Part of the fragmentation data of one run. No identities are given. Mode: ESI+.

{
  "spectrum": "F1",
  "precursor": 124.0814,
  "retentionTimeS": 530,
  "mz": [106.068, 107.074, 124.081],
  "I": [10, 4, 100]
}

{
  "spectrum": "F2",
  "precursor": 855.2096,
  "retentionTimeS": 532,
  "mz": [167.052, 298.083, 299.060, 355.070, 356.068, 357.069, 371.102, 372.103, 373.103, 430.094, 445.120, 446.115, 447.115, 855.209],
  "I": [11, 10, 15, 15, 9, 10, 25, 32, 17, 10, 12, 10, 10, 100]
}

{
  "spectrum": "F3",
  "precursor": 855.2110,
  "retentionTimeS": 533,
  "mz": [225.045, 273.176, 284.036, 284.822, 285.010, 301.053, 355.075, 356.072, 357.059, 372.105, 373.103, 446.131, 851.579, 855.208],
  "I": [30, 14, 16, 18, 17, 16, 38, 19, 14, 18, 24, 24, 15, 100]
}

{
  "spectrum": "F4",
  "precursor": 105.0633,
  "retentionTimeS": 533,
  "mz": [79.041, 103.049, 105.064],
  "I": [7, 10, 100]
}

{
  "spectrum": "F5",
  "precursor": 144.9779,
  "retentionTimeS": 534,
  "mz": [98.064, 105.949, 121.961, 123.958, 128.061, 131.956, 144.978],
  "I": [3, 4, 100, 16, 3, 26, 30]
}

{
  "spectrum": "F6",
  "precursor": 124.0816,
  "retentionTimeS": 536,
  "mz": [83.052, 105.062, 106.069, 115.957, 124.082],
  "I": [3, 4, 15, 3, 100]
}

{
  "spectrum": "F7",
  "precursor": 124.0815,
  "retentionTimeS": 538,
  "mz": [82.058, 106.066, 124.081],
  "I": [5, 21, 100]
}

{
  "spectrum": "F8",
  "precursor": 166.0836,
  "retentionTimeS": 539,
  "mz": [103.046, 120.075, 121.077, 122.147, 124.081, 131.047, 139.111],
  "I": [3, 100, 15, 5, 22, 8, 4]
}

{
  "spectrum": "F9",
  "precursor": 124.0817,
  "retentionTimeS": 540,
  "mz": [82.058, 83.050, 106.070, 124.081],
  "I": [13, 5, 13, 100]
}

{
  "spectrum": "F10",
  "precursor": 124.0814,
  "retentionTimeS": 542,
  "mz": [83.050, 84.038, 84.058, 106.059, 107.054, 124.082],
  "I": [6, 8, 8, 5, 8, 100]
}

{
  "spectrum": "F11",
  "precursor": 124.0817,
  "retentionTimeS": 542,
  "mz": [84.048, 106.068, 124.081],
  "I": [2, 11, 100]
}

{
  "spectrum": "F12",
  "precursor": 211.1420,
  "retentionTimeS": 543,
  "mz": [86.090, 97.093, 98.054, 114.085, 119.044, 127.071, 135.107, 138.119, 154.070, 195.135, 211.143],
  "I": [21, 4, 6, 7, 6, 5, 9, 11, 9, 6, 100]
}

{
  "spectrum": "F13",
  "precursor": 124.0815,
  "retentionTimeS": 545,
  "mz": [83.052, 105.062, 106.068, 124.081],
  "I": [3, 4, 12, 100]
}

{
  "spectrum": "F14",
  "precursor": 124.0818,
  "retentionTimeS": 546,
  "mz": [82.056, 83.053, 97.072, 106.066, 107.053, 124.082],
  "I": [2, 4, 3, 12, 2, 100]
}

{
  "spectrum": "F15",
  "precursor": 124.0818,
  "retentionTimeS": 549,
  "mz": [78.034, 83.054, 106.068, 107.052, 108.040, 124.083],
  "I": [5, 5, 10, 4, 7, 100]
}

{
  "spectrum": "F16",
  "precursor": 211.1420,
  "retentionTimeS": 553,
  "mz": [86.056, 86.095, 98.055, 99.058, 136.120, 138.125, 155.149, 165.161, 166.119, 170.144, 170.188, 183.141, 194.138, 211.141],
  "I": [5, 12, 21, 5, 5, 10, 7, 4, 5, 5, 6, 7, 5, 100]
}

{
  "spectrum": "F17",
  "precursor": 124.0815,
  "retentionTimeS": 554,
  "mz": [79.041, 83.053, 106.070, 107.074, 122.089, 124.082],
  "I": [2, 3, 12, 2, 1, 100]
}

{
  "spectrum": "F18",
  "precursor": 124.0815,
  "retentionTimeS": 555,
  "mz": [83.047, 105.065, 106.045, 106.066, 106.847, 124.082],
  "I": [5, 2, 4, 10, 2, 100]
}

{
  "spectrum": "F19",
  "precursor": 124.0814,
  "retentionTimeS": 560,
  "mz": [83.046, 95.078, 104.050, 106.063, 110.953, 124.081],
  "I": [2, 4, 4, 10, 2, 100]
}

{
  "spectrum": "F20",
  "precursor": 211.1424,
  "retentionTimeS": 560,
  "mz": [79.048, 86.087, 92.898, 123.102, 136.110, 138.122, 153.123, 168.092, 168.128, 168.172, 170.068, 170.185, 185.051, 211.140],
  "I": [14, 15, 10, 9, 11, 37, 5, 10, 9, 9, 11, 13, 10, 100]
}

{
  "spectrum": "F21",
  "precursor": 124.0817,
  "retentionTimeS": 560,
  "mz": [83.054, 106.067, 115.959, 124.081],
  "I": [7, 12, 2, 100]
}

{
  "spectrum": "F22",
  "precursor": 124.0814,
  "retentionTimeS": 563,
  "mz": [80.049, 83.053, 106.065, 124.081],
  "I": [5, 6, 7, 100]
}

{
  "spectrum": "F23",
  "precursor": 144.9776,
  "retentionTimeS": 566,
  "mz": [103.951, 115.964, 121.961, 123.960, 131.955, 133.955, 144.977],
  "I": [4, 2, 100, 13, 5, 2, 14]
}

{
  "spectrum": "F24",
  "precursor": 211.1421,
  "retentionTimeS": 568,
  "mz": [86.088, 97.096, 98.057, 114.082, 121.098, 129.049, 137.069, 137.100, 138.126, 165.149, 168.074, 170.185, 211.140],
  "I": [15, 14, 18, 14, 11, 10, 9, 7, 7, 8, 13, 10, 100]
}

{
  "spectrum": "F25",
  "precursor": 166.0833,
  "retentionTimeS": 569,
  "mz": [81.028, 106.934, 120.074, 124.082, 125.061, 125.077, 139.110, 148.958],
  "I": [7, 13, 100, 26, 5, 6, 12, 8]
}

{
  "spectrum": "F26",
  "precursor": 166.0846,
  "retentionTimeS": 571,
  "mz": [103.050, 119.940, 120.076, 124.081, 125.063, 131.045, 149.077],
  "I": [4, 4, 100, 6, 4, 6, 4]
}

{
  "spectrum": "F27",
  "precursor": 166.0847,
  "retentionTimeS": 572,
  "mz": [83.043, 103.045, 107.039, 120.076, 121.081, 124.083, 131.047, 137.122, 149.081, 166.083],
  "I": [6, 4, 12, 100, 4, 19, 13, 7, 4, 28]
}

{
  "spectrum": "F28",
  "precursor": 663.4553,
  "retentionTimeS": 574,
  "mz": [251.051, 253.189, 327.074, 383.138, 439.204, 440.222, 495.269, 496.272, 551.340, 552.326, 607.397, 608.402, 661.458, 663.458],
  "I": [19, 11, 11, 15, 54, 19, 27, 13, 22, 13, 100, 29, 19, 82]
}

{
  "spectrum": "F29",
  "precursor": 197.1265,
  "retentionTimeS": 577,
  "mz": [84.075, 97.056, 124.100, 126.110, 139.140, 153.059, 155.076, 158.086, 169.130, 178.064, 178.108, 179.131, 197.124],
  "I": [9, 11, 12, 13, 12, 10, 6, 11, 16, 12, 17, 11, 100]
}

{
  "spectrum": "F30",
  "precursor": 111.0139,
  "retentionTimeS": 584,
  "mz": [80.983, 87.997, 88.996, 90.001, 97.004, 98.000, 106.010],
  "I": [11, 28, 14, 10, 100, 22, 14]
}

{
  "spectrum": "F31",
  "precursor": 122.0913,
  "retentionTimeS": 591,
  "mz": [79.045, 95.034, 98.945, 100.943, 105.064, 106.065, 122.091],
  "I": [2, 1, 1, 1, 100, 1, 23]
}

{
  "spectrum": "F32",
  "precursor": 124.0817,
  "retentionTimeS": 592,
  "mz": [83.050, 106.065, 108.038, 124.082],
  "I": [3, 17, 3, 100]
}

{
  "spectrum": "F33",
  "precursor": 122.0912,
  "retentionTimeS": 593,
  "mz": [79.048, 81.026, 103.044, 105.064, 106.068, 109.014, 122.090],
  "I": [3, 1, 2, 100, 6, 2, 20]
}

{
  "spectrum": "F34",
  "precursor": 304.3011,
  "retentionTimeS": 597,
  "mz": [91.045, 92.051, 121.087, 184.885, 191.027, 212.238, 213.242, 240.266, 257.273, 260.897, 302.299, 304.304],
  "I": [52, 10, 6, 3, 5, 13, 5, 6, 7, 4, 16, 100]
}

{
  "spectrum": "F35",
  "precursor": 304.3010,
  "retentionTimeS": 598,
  "mz": [80.042, 80.937, 91.049, 92.050, 139.033, 185.020, 201.122, 212.238, 233.095, 256.225, 273.130, 284.286, 302.309, 304.302],
  "I": [6, 5, 44, 12, 7, 5, 4, 21, 6, 5, 6, 5, 16, 100]
}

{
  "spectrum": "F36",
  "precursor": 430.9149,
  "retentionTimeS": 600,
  "mz": [90.969, 158.090, 158.962, 159.963, 163.007, 171.040, 206.896, 213.059, 217.145, 226.952, 252.879, 258.022, 320.886, 429.321],
  "I": [100, 8, 55, 13, 9, 10, 7, 8, 8, 93, 9, 13, 9, 11]
}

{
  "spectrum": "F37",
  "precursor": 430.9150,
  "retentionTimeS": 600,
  "mz": [80.941, 90.969, 150.096, 158.960, 159.964, 160.969, 184.886, 226.949, 227.206, 252.882, 285.116, 293.339, 298.947, 429.319],
  "I": [3, 59, 4, 37, 6, 4, 10, 100, 3, 3, 5, 4, 4, 4]
}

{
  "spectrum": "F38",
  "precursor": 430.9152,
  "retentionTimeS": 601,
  "mz": [90.969, 91.973, 107.961, 136.054, 158.026, 158.961, 184.887, 226.949, 227.952, 270.880, 294.938, 318.878, 414.163, 428.315],
  "I": [26, 2, 3, 2, 2, 19, 4, 100, 4, 2, 3, 2, 2, 3]
}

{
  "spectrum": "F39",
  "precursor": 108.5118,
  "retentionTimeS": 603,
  "mz": [77.990, 82.986, 85.999, 86.997, 87.997, 88.948, 90.938, 95.005, 96.002, 97.004, 98.003, 99.940, 105.009, 106.010],
  "I": [11, 2, 8, 100, 6, 3, 3, 11, 97, 20, 6, 5, 8, 15]
}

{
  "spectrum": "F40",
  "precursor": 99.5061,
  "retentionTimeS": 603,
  "mz": [74.930, 77.991, 78.991, 83.990, 86.998, 87.997, 88.992, 90.941, 91.861, 92.946, 96.003, 97.003, 98.001],
  "I": [4, 2, 5, 1, 24, 36, 2, 8, 2, 2, 32, 100, 16]
}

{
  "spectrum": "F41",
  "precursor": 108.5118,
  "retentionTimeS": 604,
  "mz": [77.991, 86.000, 86.997, 87.999, 90.940, 95.005, 96.003, 97.003, 98.003, 99.010, 99.941, 104.011, 105.008, 106.008],
  "I": [6, 9, 100, 3, 1, 15, 96, 6, 2, 1, 2, 1, 10, 6]
}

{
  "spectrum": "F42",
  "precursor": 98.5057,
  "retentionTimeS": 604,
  "mz": [77.990, 78.989, 86.000, 86.997, 87.113, 87.997, 88.945, 90.004, 90.940, 95.005, 96.003, 96.050, 97.004],
  "I": [7, 3, 6, 96, 1, 11, 1, 2, 5, 3, 100, 1, 47]
}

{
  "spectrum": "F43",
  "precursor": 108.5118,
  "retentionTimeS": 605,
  "mz": [77.991, 85.999, 86.877, 86.997, 90.940, 95.005, 96.003, 97.004, 97.947, 98.006, 99.006, 99.939, 105.009, 106.006],
  "I": [7, 7, 1, 100, 2, 6, 67, 3, 2, 3, 2, 1, 10, 1]
}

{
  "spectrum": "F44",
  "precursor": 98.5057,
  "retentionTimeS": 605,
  "mz": [77.990, 82.990, 83.999, 85.999, 86.997, 87.998, 88.996, 90.940, 92.945, 95.004, 96.003, 97.004],
  "I": [5, 2, 1, 7, 93, 6, 1, 4, 1, 5, 100, 20]
}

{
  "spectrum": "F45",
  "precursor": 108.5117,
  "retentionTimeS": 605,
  "mz": [77.992, 86.000, 86.997, 95.005, 96.003, 97.001, 98.003, 99.008, 99.944, 104.010, 105.008],
  "I": [4, 9, 100, 6, 78, 1, 1, 1, 3, 1, 16]
}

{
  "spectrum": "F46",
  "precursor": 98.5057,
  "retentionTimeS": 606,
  "mz": [76.994, 77.992, 86.000, 86.997, 87.997, 88.017, 90.941, 95.006, 96.003, 97.004],
  "I": [2, 8, 4, 98, 4, 1, 7, 7, 100, 9]
}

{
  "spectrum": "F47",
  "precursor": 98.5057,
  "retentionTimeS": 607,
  "mz": [76.993, 77.991, 78.991, 85.999, 86.997, 87.997, 90.941, 95.006, 96.003, 97.002],
  "I": [1, 5, 1, 4, 100, 4, 4, 8, 83, 6]
}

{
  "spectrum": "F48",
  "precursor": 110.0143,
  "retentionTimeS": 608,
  "mz": [77.991, 85.999, 86.997, 87.998, 90.941, 95.005, 96.003, 97.003, 98.008, 99.007, 99.942, 105.008, 106.009, 110.014],
  "I": [7, 4, 100, 2, 2, 4, 73, 4, 2, 9, 3, 9, 1, 2]
}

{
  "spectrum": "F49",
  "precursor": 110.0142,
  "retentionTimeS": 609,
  "mz": [77.991, 85.999, 86.997, 87.998, 90.939, 95.005, 96.003, 97.003, 98.007, 99.007, 99.942, 105.009, 106.008, 110.015],
  "I": [7, 5, 100, 2, 2, 4, 74, 3, 1, 6, 3, 5, 3, 2]
}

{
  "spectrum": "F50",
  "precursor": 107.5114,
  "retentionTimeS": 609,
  "mz": [76.996, 84.009, 85.921, 86.000, 86.997, 88.923, 89.930, 95.005, 95.046, 96.007, 97.946, 104.009, 105.009, 105.929],
  "I": [23, 11, 9, 98, 68, 16, 9, 100, 8, 55, 20, 13, 26, 12]
}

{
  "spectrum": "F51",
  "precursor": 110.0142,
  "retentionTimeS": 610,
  "mz": [77.991, 85.999, 86.997, 87.998, 90.941, 95.005, 96.003, 97.003, 98.005, 99.006, 99.940, 105.009, 106.010, 110.014],
  "I": [7, 5, 100, 2, 1, 5, 77, 2, 1, 6, 3, 9, 3, 1]
}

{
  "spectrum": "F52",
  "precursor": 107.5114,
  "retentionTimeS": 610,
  "mz": [76.992, 79.046, 80.006, 85.999, 86.996, 89.933, 93.015, 95.005, 96.003, 96.940, 97.005, 97.947],
  "I": [10, 10, 11, 100, 25, 10, 20, 80, 49, 7, 12, 7]
}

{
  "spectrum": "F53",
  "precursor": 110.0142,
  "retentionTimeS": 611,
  "mz": [77.991, 86.000, 86.997, 87.997, 90.941, 95.004, 96.003, 97.003, 98.009, 99.007, 99.942, 105.008, 106.008, 110.015],
  "I": [11, 4, 100, 3, 2, 6, 77, 4, 3, 6, 3, 8, 3, 2]
}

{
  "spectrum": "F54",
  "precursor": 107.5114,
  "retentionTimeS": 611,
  "mz": [79.047, 84.006, 85.999, 86.997, 88.926, 93.012, 95.005, 96.003, 99.009, 102.019, 104.999, 105.135],
  "I": [9, 14, 99, 80, 6, 15, 100, 42, 17, 9, 19, 5]
}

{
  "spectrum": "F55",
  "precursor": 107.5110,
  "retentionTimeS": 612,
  "mz": [77.991, 80.043, 86.000, 86.997, 88.924, 90.943, 93.013, 95.005, 96.003, 98.889, 99.941, 104.011],
  "I": [11, 7, 74, 40, 12, 7, 8, 100, 18, 5, 7, 35]
}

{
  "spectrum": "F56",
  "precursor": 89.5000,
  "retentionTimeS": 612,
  "mz": [77.991, 86.000, 86.100, 86.931, 86.997, 87.040, 87.103, 87.996],
  "I": [5, 9, 1, 1, 100, 1, 2, 1]
}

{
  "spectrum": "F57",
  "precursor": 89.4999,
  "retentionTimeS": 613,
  "mz": [76.993, 77.991, 85.998, 86.880, 86.997],
  "I": [1, 5, 5, 1, 100]
}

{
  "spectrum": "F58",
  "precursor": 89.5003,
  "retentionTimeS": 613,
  "mz": [77.991, 79.009, 82.991, 83.995, 85.999, 86.928, 86.997],
  "I": [12, 2, 5, 1, 15, 2, 100]
}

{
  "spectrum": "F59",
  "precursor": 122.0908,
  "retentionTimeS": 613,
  "mz": [88.017, 89.930, 89.944, 90.942, 99.941, 105.063, 106.069, 108.945, 113.958, 114.954, 115.943, 117.955, 120.011, 122.093],
  "I": [9, 9, 3, 10, 22, 100, 4, 4, 41, 4, 5, 9, 4, 7]
}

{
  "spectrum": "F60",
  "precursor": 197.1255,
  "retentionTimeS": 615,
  "mz": [98.053, 113.936, 113.957, 119.941, 125.962, 140.945, 149.952, 151.951, 154.962, 169.130, 170.135, 172.974, 181.979, 197.125],
  "I": [17, 9, 9, 16, 9, 8, 15, 7, 13, 18, 8, 13, 7, 100]
}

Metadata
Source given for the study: Homo sapiens
Instrument: maXis
Preparation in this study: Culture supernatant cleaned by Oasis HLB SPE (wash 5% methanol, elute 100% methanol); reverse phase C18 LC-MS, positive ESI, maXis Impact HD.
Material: culture supernatant
Medium: tryptic soy broth
Setting: aerobic
Strain: Lactobacillus jensenii JV-V16
Method: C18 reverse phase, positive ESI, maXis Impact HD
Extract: SPE, 100% methanol elution
Title: HMP cultures full set
